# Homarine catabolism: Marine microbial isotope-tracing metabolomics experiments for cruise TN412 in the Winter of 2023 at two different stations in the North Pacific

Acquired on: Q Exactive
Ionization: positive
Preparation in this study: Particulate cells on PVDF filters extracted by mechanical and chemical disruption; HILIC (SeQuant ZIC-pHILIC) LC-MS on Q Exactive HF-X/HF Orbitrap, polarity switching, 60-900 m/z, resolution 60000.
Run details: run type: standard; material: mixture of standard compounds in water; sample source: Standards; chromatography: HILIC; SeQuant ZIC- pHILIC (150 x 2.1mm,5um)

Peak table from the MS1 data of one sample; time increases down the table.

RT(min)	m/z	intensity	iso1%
20.98	301.952	2.7e4	-
21.00	83.039	3.8e4	-
21.01	89.060	3.0e4	-
21.01	144.138	2.5e4	-
21.03	334.090	2.6e4	-
21.09	226.180	2.4e4	-
21.10	149.117	2.4e4	-
21.14	88.076	2.2e5	-
21.15	415.982	2.7e4	-
21.15	134.964	2.6e4	-
21.18	80.050	8.0e4	-
21.20	125.071	6.8e4	-
21.20	169.122	3.1e4	-
21.20	137.984	2.8e4	-
21.23	124.004	2.5e4	-
21.24	140.004	2.3e5	-
21.24	85.077	1.7e5	-
21.24	116.989	5.7e4	-
21.24	136.997	2.6e4	-
21.29	370.991	2.8e4	-
21.31	149.060	2.9e4	-
21.32	140.004	2.3e5	-
21.32	134.999	6.0e4	-
21.34	74.061	2.4e5	-
21.38	124.004	3.1e4	-
21.40	138.028	2.6e4	-
21.41	236.954	2.7e4	-
21.43	268.993	2.6e4	-
21.44	220.133	4.2e4	-
21.44	124.051	3.3e4	-
21.44	139.988	3.1e4	-
21.44	178.986	2.9e4	-
21.46	95.019	4.1e4	-
21.46	143.107	3.0e4	-
21.47	239.965	3.2e4	-
21.51	88.076	2.3e5	-
21.52	92.037	1.7e5	-
21.52	82.066	2.4e4	-
21.54	88.023	2.4e4	-
21.55	142.048	2.7e4	-
21.57	123.117	2.5e4	-
21.58	94.546	9.8e4	-
21.58	240.142	2.5e4	-
21.63	111.092	4.8e4	-
21.64	150.027	2.9e4	-
21.71	62.061	1.9e5	-
21.71	144.031	2.6e4	-
21.72	71.030	3.0e4	-
21.74	105.070	2.4e4	-
21.77	111.056	7.3e4	-
21.77	542.940	2.4e4	-
21.80	102.128	2.7e4	-
21.81	143.040	7.9e4	-
21.83	140.082	7.8e4	-
21.83	111.067	4.5e4	-
21.84	124.087	1.4e5	-
21.84	87.092	8.1e4	-
21.84	129.066	2.7e4	-
21.89	177.055	4.2e4	-
21.89	345.942	2.8e4	-
21.91	238.988	4.9e4	-
21.91	102.067	3.5e4	-
21.91	125.096	2.9e4	-
21.92	103.087	1.0e5	-
21.92	119.082	6.7e4	-
21.92	412.948	2.7e4	-
21.92	236.953	2.5e4	-
21.95	189.160	2.7e4	-
21.98	140.004	2.3e5	-
21.98	94.546	1.1e5	-
22.06	101.028	3.3e4	-
22.08	257.267	3.4e4	-
22.08	135.067	2.9e4	-
22.08	179.093	2.4e4	-
22.09	112.051	4.8e4	-
22.09	130.086	2.6e4	-
22.09	240.142	2.4e4	-
22.11	102.092	1.3e5	-
22.12	199.181	3.1e4	-
22.15	93.022	1.1e5	-
22.15	94.547	8.8e4	-
22.17	118.035	2.1e5	-
22.17	125.071	5.7e4	-
22.18	215.089	6.5e4	-
22.18	71.030	3.3e4	-
22.20	99.056	1.1e5	-
22.20	69.045	5.3e4	-
22.20	87.092	5.1e4	-
22.20	100.040	4.3e4	-
22.22	85.077	1.9e5	-
22.22	77.039	8.0e4	-
22.23	125.071	8.4e4	-
22.28	220.920	2.4e4	-
22.29	136.997	2.7e4	-
22.31	125.020	7.3e4	-
22.32	85.077	2.0e5	-
22.32	94.546	8.3e4	-
22.37	136.062	6.0e4	-
22.39	229.073	2.6e4	-
22.39	125.096	2.5e4	-
